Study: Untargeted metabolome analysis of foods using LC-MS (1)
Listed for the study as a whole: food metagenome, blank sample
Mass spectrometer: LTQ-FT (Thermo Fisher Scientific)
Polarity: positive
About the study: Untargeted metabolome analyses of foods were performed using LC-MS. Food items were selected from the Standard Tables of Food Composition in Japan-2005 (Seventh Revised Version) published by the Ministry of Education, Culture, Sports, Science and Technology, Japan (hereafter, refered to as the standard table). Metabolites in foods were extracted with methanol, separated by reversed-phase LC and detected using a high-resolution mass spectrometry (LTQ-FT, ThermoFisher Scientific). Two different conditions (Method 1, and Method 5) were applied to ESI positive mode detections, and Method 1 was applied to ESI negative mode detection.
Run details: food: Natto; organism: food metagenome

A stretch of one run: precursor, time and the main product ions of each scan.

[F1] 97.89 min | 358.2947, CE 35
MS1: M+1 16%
102.0371	19
119.9499	535
312.3685	95
322.2620	30
340.2427	999
341.1892	15

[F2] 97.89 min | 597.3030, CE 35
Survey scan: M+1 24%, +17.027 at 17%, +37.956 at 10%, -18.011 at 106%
298.0499	85
337.3244	336
355.3481	54
389.1727	58
407.4155	63
446.5204	38
461.4194	70
483.5536	66
491.2999	91
492.5059	56
498.4313	59
509.3057	41
517.4785	41
538.1733	43
540.6078	72
552.3264	88
553.6348	142
561.1870	248
565.5520	124
579.0043	999
579.6362	176
580.3276	113

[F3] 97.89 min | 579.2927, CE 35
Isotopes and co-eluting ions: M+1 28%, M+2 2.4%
228.1274	14
242.7763	19
245.2679	10
261.2180	27
263.1622	10
297.2875	11
317.1885	112
319.2737	16
332.9877	11
335.1043	134
337.3666	480
363.3021	11
372.4531	14
425.1945	19
430.8076	13
487.6580	19
490.2658	14
543.0087	22
547.3285	11
556.9869	18
561.2748	999

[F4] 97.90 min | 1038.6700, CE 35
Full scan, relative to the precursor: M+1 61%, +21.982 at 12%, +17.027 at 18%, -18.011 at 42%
342.2251	87
557.1250	86
598.1058	131
599.2612	69
669.5104	74
680.2198	109
685.9768	81
687.3987	211
688.4025	198
694.4858	88
698.2964	105
712.6950	148
797.7161	105
810.7716	273
811.8145	207
825.5670	92
827.1750	71
839.6061	81
925.5214	84
1003.6650	109
1020.7678	211
1021.7754	999

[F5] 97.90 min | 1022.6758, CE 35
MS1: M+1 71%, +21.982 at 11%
441.2763	149
468.2289	122
469.0901	105
554.3102	231
578.3175	131
582.1124	224
596.3041	119
663.3726	140
671.4804	561
677.3253	340
685.4127	951
686.4470	268
776.4991	117
792.9254	121
794.2870	232
863.3701	398
873.5616	110
891.5503	504
905.1171	163
907.6515	133
909.4045	184
1004.5693	999

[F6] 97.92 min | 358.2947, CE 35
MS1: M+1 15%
101.8898	13
120.0371	491
312.3710	83
322.2846	23
340.2563	999
341.3156	11

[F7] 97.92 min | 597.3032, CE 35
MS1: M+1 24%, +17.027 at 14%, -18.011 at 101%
193.2448	60
303.2958	59
337.3748	465
382.3711	59
401.1783	52
415.8312	50
425.2029	111
426.2203	154
433.8198	100
447.3412	62
455.4714	57
457.1737	75
495.2676	67
509.0510	91
523.5290	142
541.3909	99
543.1688	76
547.3430	59
549.7497	111
561.3276	200
578.5855	453
579.2364	999

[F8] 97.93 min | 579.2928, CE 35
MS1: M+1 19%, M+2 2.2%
245.1288	21
315.0706	12
320.3247	29
335.2104	74
337.3305	561
415.2948	27
446.8724	32
515.6984	12
519.3717	15
560.6757	60
561.3320	999
562.2473	39

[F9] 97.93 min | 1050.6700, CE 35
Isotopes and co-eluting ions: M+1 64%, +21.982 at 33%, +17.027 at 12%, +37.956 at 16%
395.1765	69
423.1696	101
441.3438	136
479.0921	121
497.3210	54
536.3949	37
554.2999	64
592.1078	290
610.2151	150
667.5024	185
685.5426	777
691.3950	999
699.5026	66
707.5269	37
709.4587	43
805.4783	49
806.2213	68
821.9684	43
824.3185	44
919.3099	290
937.5256	190
1032.5781	698

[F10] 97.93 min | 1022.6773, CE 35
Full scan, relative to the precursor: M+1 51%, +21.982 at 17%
423.1107	122
433.0843	112
441.1100	98
509.4098	89
564.5836	102
578.2744	243
582.3071	121
596.2584	218
671.3899	573
677.3138	299
679.3174	127
685.4209	576
686.3220	165
687.4273	231
794.5844	175
796.3148	132
810.6381	113
863.3586	157
891.6139	612
908.7863	124
909.5311	90
1004.6653	999

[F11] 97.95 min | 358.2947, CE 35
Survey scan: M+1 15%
101.9343	14
119.9875	564
312.2760	90
340.2650	999
341.0874	19

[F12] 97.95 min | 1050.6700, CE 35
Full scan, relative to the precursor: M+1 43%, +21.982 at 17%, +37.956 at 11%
441.3026	145
479.2633	105
536.2233	54
554.4484	101
592.2306	338
610.1821	134
667.5035	107
685.4924	999
691.3778	483
709.4664	92
788.6912	36
806.5303	117
820.6274	57
824.1069	49
891.3156	46
901.4346	37
919.3213	319
937.4550	85
978.5193	47
1014.3904	93
1022.6461	60
1032.5168	555

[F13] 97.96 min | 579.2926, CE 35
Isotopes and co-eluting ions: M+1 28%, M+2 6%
245.1937	27
261.1804	20
299.2501	10
317.1732	88
335.1558	76
337.3794	403
416.9960	18
419.3242	13
425.3365	26
459.6613	13
542.8079	10
543.4414	14
561.1777	999
561.9167	13

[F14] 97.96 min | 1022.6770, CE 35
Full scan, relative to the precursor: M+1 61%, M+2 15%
297.0460	263
528.3979	232
554.3862	192
564.1785	214
568.6078	181
578.2305	315
653.4879	191
671.4542	898
677.2104	258
685.3812	738
686.5645	277
687.5070	320
773.8279	238
778.1723	256
862.3915	190
863.3298	380
873.4799	326
879.6398	413
891.5868	186
905.4729	434
928.8134	241
1004.6763	999

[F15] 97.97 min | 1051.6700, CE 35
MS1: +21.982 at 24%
441.3224	144
479.0801	229
554.4329	66
592.2371	320
593.2701	175
610.4261	121
667.5089	78
685.5266	999
686.5695	575
691.2287	779
692.2805	521
699.4752	73
709.4851	74
806.2466	63
807.2876	138
919.3597	153
920.5276	281
937.0450	91
938.2778	163
962.6324	71
1032.7432	174
1033.5251	423

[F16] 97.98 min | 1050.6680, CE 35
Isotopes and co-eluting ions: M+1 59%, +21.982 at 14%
441.3212	135
461.2017	55
479.0979	47
497.2594	59
564.0286	65
572.3577	56
592.2292	572
610.3090	132
667.4877	80
673.4447	88
685.4368	999
691.2983	719
709.3723	113
805.8661	58
806.5244	98
822.3744	66
891.7528	53
901.6881	52
919.4238	466
937.0095	60
937.6975	84
1032.4580	478

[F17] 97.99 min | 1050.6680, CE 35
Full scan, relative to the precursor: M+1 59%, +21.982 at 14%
478.7206	89
479.5704	120
480.4396	83
497.0465	81
555.3898	79
565.3685	104
575.6613	68
591.0565	92
592.2509	256
593.0371	122
610.2236	82
667.4615	116
685.6322	999
686.5385	631
691.5602	602
692.4670	330
807.4027	91
902.7601	96
919.5300	75
920.3557	473
1032.6158	213
1033.6517	349

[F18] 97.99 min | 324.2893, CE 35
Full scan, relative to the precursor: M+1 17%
123.0753	24
153.0424	22
161.0887	26
162.1265	20
166.1985	21
175.0978	26
176.1539	23
199.1761	38
213.1519	23
221.1755	26
240.2401	36
241.2952	48
243.2260	43
245.2223	117
246.2953	415
263.1966	162
264.2676	261
268.2016	95
269.1909	522
279.2288	40
281.1447	22
307.3380	999

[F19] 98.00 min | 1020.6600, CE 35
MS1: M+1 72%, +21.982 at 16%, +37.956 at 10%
354.2258	69
360.3808	55
395.3434	54
441.2489	75
449.3637	67
536.3097	49
554.4363	74
580.6328	49
581.8700	51
643.2874	47
667.1629	161
677.4008	55
679.6420	94
685.4681	999
693.5300	49
792.6732	127
871.2219	96
889.5701	293
905.5983	73
907.5829	228
921.5062	72
1002.5000	498

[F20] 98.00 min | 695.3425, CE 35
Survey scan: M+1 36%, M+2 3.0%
243.1048	104
253.1629	67
271.1094	999
313.3170	43
325.1920	97
358.0806	74
367.4211	128
376.1550	61
379.2784	116
423.4223	92
451.4001	113
469.3598	112
533.7226	154
544.6617	99
562.0611	50
579.0187	57
582.1659	404
583.1790	71
645.2210	62
649.4068	70
663.6656	194
677.5132	124

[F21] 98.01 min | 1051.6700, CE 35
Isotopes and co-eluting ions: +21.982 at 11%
441.3283	85
479.0747	142
554.2561	81
572.1667	56
575.4705	50
592.2306	384
593.2037	119
667.4846	69
685.4698	999
686.4798	276
691.3340	609
692.3183	245
709.3531	74
710.6699	51
806.3024	111
891.3900	89
919.3088	290
920.4951	217
937.4874	58
1023.6726	52
1032.5928	316
1033.6316	341

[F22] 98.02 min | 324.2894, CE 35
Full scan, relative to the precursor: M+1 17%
124.1435	17
152.0683	37
178.1871	26
182.2267	30
186.0558	25
197.2531	19
211.9417	19
214.1454	28
227.2654	40
237.2398	18
240.1291	60
241.1588	68
245.2862	135
246.2558	290
261.3236	17
263.2437	44
264.1464	155
268.1427	56
269.1023	374
306.3353	105
307.3466	999
308.3779	783

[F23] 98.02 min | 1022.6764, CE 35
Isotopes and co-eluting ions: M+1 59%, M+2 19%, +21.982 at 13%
441.0765	129
481.5674	112
564.6001	126
565.4921	398
572.5817	156
579.2911	246
583.1600	123
671.5540	307
677.1930	238
680.4562	296
681.5093	179
685.6375	255
686.4039	616
777.7941	189
796.2153	154
862.4369	130
890.8989	144
892.4482	895
910.4242	428
924.7469	286
987.3937	199
1005.6501	999

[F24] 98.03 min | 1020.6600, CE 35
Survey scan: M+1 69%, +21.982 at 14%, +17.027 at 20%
441.3182	86
467.1953	101
536.3708	52
554.3749	84
572.3839	40
580.4099	122
649.2990	35
661.3505	71
667.4594	106
675.5031	37
679.2662	103
685.4613	999
774.3846	35
775.8436	37
776.5093	87
792.5985	74
794.1486	35
861.4749	134
889.4519	267
907.4016	220
992.6226	66
1002.6743	489

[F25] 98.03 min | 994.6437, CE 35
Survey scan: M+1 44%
427.2602	76
441.1691	59
522.3852	62
541.4637	63
554.3010	93
555.5070	63
653.3940	114
654.4208	187
671.4087	448
672.4636	999
673.5163	131
685.3655	72
686.4691	157
751.2335	96
836.5049	68
864.4418	190
865.4497	60
882.4998	164
959.5154	57
967.5940	61
977.6465	619
978.7052	287

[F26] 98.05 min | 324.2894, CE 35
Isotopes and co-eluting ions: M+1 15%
136.1230	15
154.9730	51
161.0142	33
186.2097	17
212.2497	85
213.1336	22
218.1079	65
226.1171	51
243.2204	167
245.2102	108
246.1405	571
248.0134	58
263.2333	96
264.2722	156
268.2295	41
269.3145	432
290.2234	44
307.3046	742
308.3796	999
309.1906	63

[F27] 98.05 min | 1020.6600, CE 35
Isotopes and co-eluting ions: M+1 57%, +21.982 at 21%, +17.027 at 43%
439.3056	38
441.2650	67
467.3106	76
509.3008	67
536.2053	34
554.4565	65
568.4665	42
580.2777	100
643.3656	40
661.1656	36
667.5604	154
679.5016	167
685.3763	999
693.7167	47
776.4136	120
792.5488	68
861.3912	86
871.4697	50
889.4740	240
905.6646	67
907.6375	227
1002.5278	668

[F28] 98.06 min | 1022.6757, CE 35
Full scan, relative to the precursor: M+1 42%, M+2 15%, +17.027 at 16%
564.1224	388
577.6925	410
581.3773	241
657.4755	198
664.3304	243
671.4224	666
672.6910	724
677.5415	466
685.5219	168
686.5455	551
687.5687	289
760.3458	180
779.5919	193
793.5760	170
820.6238	227
849.5166	184
864.7045	329
875.4873	187
892.6262	305
910.3944	176
1005.2539	999
1005.9246	933

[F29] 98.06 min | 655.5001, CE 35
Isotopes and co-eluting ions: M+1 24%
199.0938	154
255.1533	783
278.8343	59
337.2078	153
341.3458	95
375.1093	60
402.1270	71
412.4653	121
440.3229	999
454.3499	690
471.0100	61
475.2865	107
524.5468	92
529.6819	64
567.4965	128
596.3574	140
597.3301	82
599.5719	71
601.6010	74
619.3646	130
636.9239	610
637.7977	263

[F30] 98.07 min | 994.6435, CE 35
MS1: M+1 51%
428.2969	74
441.3201	121
540.3149	73
555.2474	82
569.4661	72
653.6107	77
654.4344	194
671.4551	616
672.4370	999
673.5616	194
686.3822	105
751.6034	69
766.9516	67
767.7478	74
836.4204	208
863.8267	83
864.6041	124
878.6779	64
882.5803	259
883.5922	81
977.5928	823
978.5376	243

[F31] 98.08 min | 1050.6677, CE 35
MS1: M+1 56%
481.0866	145
524.1707	93
552.2665	90
593.2242	280
594.2311	204
598.3799	153
668.7090	95
669.4226	133
685.4323	555
686.4705	503
687.4708	308
691.5234	204
692.4706	610
693.3953	328
710.3479	173
814.3951	124
920.6183	166
921.3541	342
939.3412	149
1016.4812	95
1033.7502	246
1034.6377	999

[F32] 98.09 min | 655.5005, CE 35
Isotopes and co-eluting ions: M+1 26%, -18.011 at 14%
200.9193	112
255.0885	940
374.9484	171
390.1998	293
412.2290	426
417.1970	114
425.4097	101
433.3008	140
439.7652	101
440.4197	989
446.4886	116
454.2158	999
457.5225	336
471.1320	163
492.9722	126
506.1868	177
544.1555	233
551.2534	109
600.8196	297
601.7937	111
636.6459	122
637.4329	356

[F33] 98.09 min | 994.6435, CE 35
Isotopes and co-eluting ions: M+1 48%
428.2598	72
441.2886	69
494.3899	75
540.3118	109
541.4044	93
554.3583	69
555.3503	87
569.2721	71
654.2500	252
655.3971	71
671.4586	562
672.4135	999
673.5273	250
837.3082	75
863.4929	83
864.4563	196
865.4662	166
882.4674	209
883.5325	88
959.5027	77
977.5824	559
978.5366	333

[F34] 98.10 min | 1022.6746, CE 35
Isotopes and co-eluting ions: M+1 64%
325.7671	227
587.3909	181
663.3309	190
664.5641	421
671.7122	390
672.4730	518
678.3944	319
682.1410	279
685.2534	750
686.5051	999
687.5302	449
778.6035	187
793.3296	310
794.4851	329
809.3114	178
864.5341	347
874.4551	260
892.5627	764
908.7332	167
910.5084	383
991.7456	179
1005.6141	961

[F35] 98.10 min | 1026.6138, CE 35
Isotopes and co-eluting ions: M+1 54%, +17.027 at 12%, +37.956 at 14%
423.2555	65
469.0925	66
554.2444	66
568.3350	84
582.4513	91
586.2029	87
663.6420	82
671.5114	148
681.3267	171
688.7513	76
689.5142	999
703.4780	449
796.2987	62
798.4329	182
866.9136	73
867.5328	165
873.2177	97
895.2233	253
911.7501	66
913.0883	73
913.7716	72
1008.4911	948

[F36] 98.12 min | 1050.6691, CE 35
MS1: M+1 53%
441.2570	90
443.4515	65
479.2307	76
479.9864	62
592.1841	168
593.1333	189
594.4611	80
598.4805	131
610.2584	100
611.2787	102
685.4813	527
686.3637	820
687.4672	566
691.3362	73
692.3241	298
693.4738	462
711.3949	77
893.3555	82
920.4692	119
921.4611	140
1033.5896	132
1034.4702	999

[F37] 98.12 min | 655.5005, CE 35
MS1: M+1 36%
199.0050	38
333.1147	32
337.4003	79
384.3566	69
408.0297	59
425.3892	45
431.4799	24
437.6835	31
440.2419	999
453.8242	73
454.4494	443
457.2722	94
471.0298	108
481.3528	39
506.4733	34
556.9608	69
584.7818	43
600.6666	65
612.6530	70
623.2864	22
637.5473	162
638.3860	203

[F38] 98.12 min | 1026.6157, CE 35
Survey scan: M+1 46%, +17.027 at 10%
441.2142	67
558.4421	109
582.2654	105
586.4528	61
590.4188	69
663.3727	46
675.4915	50
681.4006	126
685.5351	159
689.4446	999
703.4899	509
782.0499	59
798.5197	190
814.2302	43
867.5038	192
877.4844	43
895.2488	447
909.5574	113
913.3274	162
998.6396	80
1008.0535	108
1008.6558	761

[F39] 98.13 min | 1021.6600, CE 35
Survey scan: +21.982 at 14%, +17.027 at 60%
421.4868	105
441.4857	121
554.5275	151
562.2444	103
580.4440	276
581.3975	182
662.4579	108
666.3483	103
667.4148	223
668.3961	99
678.8807	94
680.4220	117
685.3961	505
686.5785	999
791.7329	127
793.6110	180
862.5161	109
889.5525	227
890.4822	726
908.4104	144
932.1924	94
1003.5898	854

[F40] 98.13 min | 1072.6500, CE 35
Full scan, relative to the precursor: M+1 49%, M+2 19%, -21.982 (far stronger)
463.3799	157
594.5336	103
685.5761	82
707.5219	552
720.4884	63
721.4879	43
730.7466	40
740.5801	48
756.6575	183
828.6024	999
836.5466	47
846.7013	97
929.8058	60
940.5765	42
958.6753	75
959.7133	471
974.7365	52
1000.8065	256
1007.5989	48
1044.7463	125
1053.8489	98
1054.7161	133

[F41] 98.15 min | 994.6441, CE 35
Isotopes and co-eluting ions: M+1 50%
427.2432	64
441.1451	50
522.2043	47
536.2188	49
540.2825	63
554.2482	75
635.3251	51
653.3229	202
654.4425	44
671.4533	999
672.5007	205
766.5089	44
835.4180	92
836.4716	41
863.4374	175
864.5686	63
881.4382	173
882.4196	44
958.6306	42
966.5784	29
976.5380	468
977.5898	166

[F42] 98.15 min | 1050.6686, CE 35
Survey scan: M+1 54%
349.3905	92
525.2677	117
555.4875	76
556.6533	50
570.8539	68
576.4258	107
598.6595	92
665.4103	55
683.3901	48
685.4068	138
686.2159	300
687.5079	384
691.5104	139
692.7458	181
693.3561	137
710.4285	49
920.7214	133
921.4083	201
938.4357	61
939.2388	64
1033.9343	136
1034.7069	999

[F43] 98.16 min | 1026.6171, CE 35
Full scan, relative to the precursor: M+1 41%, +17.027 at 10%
342.1714	63
459.3636	75
558.6624	45
582.1472	68
586.2648	92
637.3180	60
671.4001	155
685.0117	47
689.4786	999
703.5085	229
782.3289	67
798.4969	141
800.3342	61
866.9985	71
867.6218	53
883.3735	53
895.3575	207
909.5116	176
911.7102	66
913.5256	125
998.5535	50
1008.5226	685

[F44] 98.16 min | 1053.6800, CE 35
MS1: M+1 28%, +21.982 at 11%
570.5058	111
593.3036	99
594.0359	131
595.2434	279
599.5321	93
674.6946	96
685.7249	226
686.6786	397
687.5203	267
688.5632	255
693.3007	234
694.0423	119
694.6475	100
738.6151	116
808.4833	144
853.7079	113
921.0699	140
922.1589	160
922.7928	105
1017.6310	131
1034.5271	88
1035.6348	999

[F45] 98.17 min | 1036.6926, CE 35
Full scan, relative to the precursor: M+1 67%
465.2895	101
483.2664	103
554.1566	166
570.3068	81
572.5245	92
578.4141	138
596.2922	366
667.3646	135
685.4707	409
695.4497	249
709.5192	151
792.3431	89
808.1000	85
808.7795	103
810.2015	211
877.3990	245
887.3934	142
905.5804	632
922.9596	66
923.5731	577
991.0193	77
1018.6340	999

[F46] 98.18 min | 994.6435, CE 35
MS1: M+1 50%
427.2860	64
441.2294	51
494.2001	41
536.2218	56
540.4969	52
554.3329	77
568.2805	37
635.3857	61
653.3683	148
654.4647	40
671.4385	999
672.4527	218
750.3690	54
766.4478	63
835.3542	105
863.4198	145
864.3199	71
881.5322	124
882.6389	61
958.4939	41
976.5917	457
977.6899	216

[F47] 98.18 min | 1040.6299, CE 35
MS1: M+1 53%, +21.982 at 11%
441.1689	45
536.3545	46
554.2687	49
564.3373	72
572.3258	81
582.2079	99
599.9562	74
645.4109	42
681.3593	175
685.3640	134
703.4155	999
717.4698	59
778.4977	74
796.2512	64
810.5890	47
812.4397	119
891.3152	54
909.3743	471
927.5131	48
1004.5596	70
1012.6200	59
1022.5271	588

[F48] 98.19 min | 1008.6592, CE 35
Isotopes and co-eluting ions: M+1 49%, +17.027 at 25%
441.4643	125
455.2063	112
536.3647	131
550.3187	103
554.3848	241
568.3363	270
649.2609	145
667.3980	229
681.5425	95
685.4988	999
699.5059	958
746.3936	77
764.4150	156
778.5817	91
780.5862	74
831.5520	150
849.1934	192
859.3457	147
877.5353	395
895.5435	489
972.7219	144
990.6233	891

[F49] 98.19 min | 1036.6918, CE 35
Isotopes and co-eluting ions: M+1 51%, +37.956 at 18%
370.3365	87
465.3047	79
483.2695	155
596.2959	249
621.6988	87
677.3595	100
685.3331	454
695.3963	450
697.1794	73
792.3746	209
808.4152	181
810.3765	251
877.3873	342
905.3698	547
923.6501	853
931.5764	77
937.4188	75
964.7988	76
990.4644	200
1000.6302	99
1009.0529	128
1018.5852	999

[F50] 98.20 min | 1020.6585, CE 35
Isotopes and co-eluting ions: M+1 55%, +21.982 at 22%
325.8785	96
441.2810	102
442.0861	105
531.1902	125
563.3365	242
580.2001	203
661.2087	125
666.6920	185
668.5847	147
685.4861	999
686.5258	946
762.3140	118
776.8424	96
777.5333	158
793.5494	174
861.5642	210
862.5454	101
889.7899	208
890.6028	787
907.6031	169
908.6375	384
1003.5322	711

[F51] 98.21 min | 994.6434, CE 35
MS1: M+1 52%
423.1880	36
427.3217	46
441.2104	43
494.2480	35
536.3508	34
540.3219	71
554.3148	71
617.3643	47
635.2606	77
653.4066	237
657.4594	35
667.5300	35
671.4604	999
750.6085	37
766.6058	97
835.4692	95
845.5802	39
863.5659	118
881.6392	116
958.5469	60
966.5454	40
976.5422	606

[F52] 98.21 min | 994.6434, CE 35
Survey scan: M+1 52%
427.3257	72
441.1658	49
522.2340	46
536.2623	40
540.2648	63
554.3588	74
568.4254	44
635.4009	80
653.3851	150
657.4830	45
671.4412	999
672.5002	111
750.2634	44
764.3864	31
766.5363	44
835.3829	90
836.5306	31
863.4332	139
881.4335	165
958.6768	29
976.5610	441
977.5612	86

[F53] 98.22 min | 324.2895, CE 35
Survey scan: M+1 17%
133.1152	20
161.0966	30
163.1460	33
172.0501	28
175.1843	20
179.0136	44
186.0883	38
200.1647	30
211.9684	50
219.2387	23
221.1284	22
226.1477	32
228.2539	42
240.3046	65
242.3047	69
245.2594	469
254.2651	28
263.3147	350
268.2085	664
289.3168	27
306.3623	999
307.3391	772

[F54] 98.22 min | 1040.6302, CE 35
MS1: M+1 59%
441.3323	95
451.2870	57
469.2733	107
536.4044	69
554.4064	59
572.3840	73
582.4146	60
600.3198	74
663.3287	60
681.3873	122
685.3489	128
703.4122	999
778.3828	98
794.5305	56
796.1594	50
812.4722	90
881.4529	119
891.4944	88
909.5945	415
1004.4764	55
1021.9032	156
1022.6228	520

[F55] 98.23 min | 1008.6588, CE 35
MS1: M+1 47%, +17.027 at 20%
360.3394	39
423.2007	39
437.1281	46
441.3524	79
455.2429	103
550.1332	56
554.4299	49
568.3301	135
649.4691	150
667.4906	201
681.4351	96
685.4099	999
699.4001	396
780.5885	128
782.4956	39
831.2389	38
849.4607	218
859.6432	67
877.5244	222
895.5349	219
990.0453	71
990.6552	565

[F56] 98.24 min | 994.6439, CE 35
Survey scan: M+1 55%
427.3419	71
441.0453	31
522.1205	38
536.2795	40
540.3539	74
554.1042	86
568.2600	33
635.2776	74
653.4477	151
657.3324	46
671.4296	999
732.4244	35
750.3311	58
766.3262	73
835.5244	124
863.5232	142
877.5190	37
881.5634	140
895.6007	37
958.5156	63
966.7065	34
976.5963	588

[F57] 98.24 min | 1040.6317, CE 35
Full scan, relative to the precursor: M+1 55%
441.3193	72
469.0480	54
554.2668	48
564.4481	39
572.3953	57
582.2540	118
600.4247	55
681.1738	77
685.4918	68
703.3915	999
713.1920	40
778.4080	105
811.8208	56
812.4783	131
881.4485	134
891.6595	84
908.9608	77
909.5878	324
927.3418	37
995.4474	41
1021.7051	52
1022.4742	573

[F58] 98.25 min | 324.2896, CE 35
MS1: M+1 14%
108.8612	30
144.0814	32
158.0061	34
163.1194	40
165.0475	29
175.2115	57
177.1409	29
186.1353	48
200.1591	32
219.1872	41
226.2716	36
228.2181	55
235.2941	34
240.2939	72
242.2556	24
245.2554	340
247.1095	24
263.2742	314
268.2425	891
289.3177	36
306.3781	999
307.3115	893

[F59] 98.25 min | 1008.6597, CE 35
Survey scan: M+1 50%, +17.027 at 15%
342.0526	41
437.3076	60
441.2068	108
455.1874	114
536.2478	117
550.2152	46
554.3724	150
568.3080	174
649.3656	117
667.4860	228
681.4825	89
685.4405	999
699.4932	298
764.3269	51
780.4811	115
782.2335	72
849.3601	174
877.4866	297
893.7345	61
895.5853	224
972.7246	48
990.5525	662

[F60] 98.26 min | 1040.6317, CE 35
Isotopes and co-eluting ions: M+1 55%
441.2916	89
469.1371	67
554.3423	63
572.3387	66
582.2549	86
600.3157	64
663.4103	71
681.3198	126
682.1787	62
685.3776	146
703.4054	999
704.3938	598
778.4869	70
812.6272	68
881.3604	95
882.3572	134
891.4520	93
892.5144	82
909.4612	282
910.4064	328
1022.5767	404
1023.6396	523

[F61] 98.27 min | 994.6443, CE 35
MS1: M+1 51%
423.1971	29
427.3305	69
441.2730	40
522.2164	59
536.2792	41
540.4324	81
554.3628	86
568.2698	36
635.2798	64
653.4418	186
657.5414	49
671.4025	999
750.3740	60
766.5217	96
835.0482	28
835.6490	70
845.4158	42
863.4734	165
881.5400	185
958.6302	62
966.6416	47
976.5675	608

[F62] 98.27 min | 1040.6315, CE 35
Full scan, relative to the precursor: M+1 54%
338.2899	58
441.2383	86
442.1205	67
564.3976	56
582.2987	60
600.6846	87
645.2626	59
681.6052	135
685.3926	94
686.3185	147
703.4018	999
704.5297	588
811.2178	60
812.5277	93
881.2972	119
882.4369	149
891.5409	62
909.5232	327
910.5757	345
1013.2987	69
1022.4806	287
1023.6729	682

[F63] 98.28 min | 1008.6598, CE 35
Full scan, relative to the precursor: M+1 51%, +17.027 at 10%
441.3150	111
455.1421	81
550.3352	89
554.3717	121
568.3357	149
649.3831	98
667.3510	235
668.4402	140
685.4506	999
686.5104	483
699.3723	161
700.5333	69
764.4034	74
780.5596	85
849.4722	125
859.3208	88
877.4628	245
878.4293	204
895.5227	109
896.6110	134
990.5841	401
991.6477	530
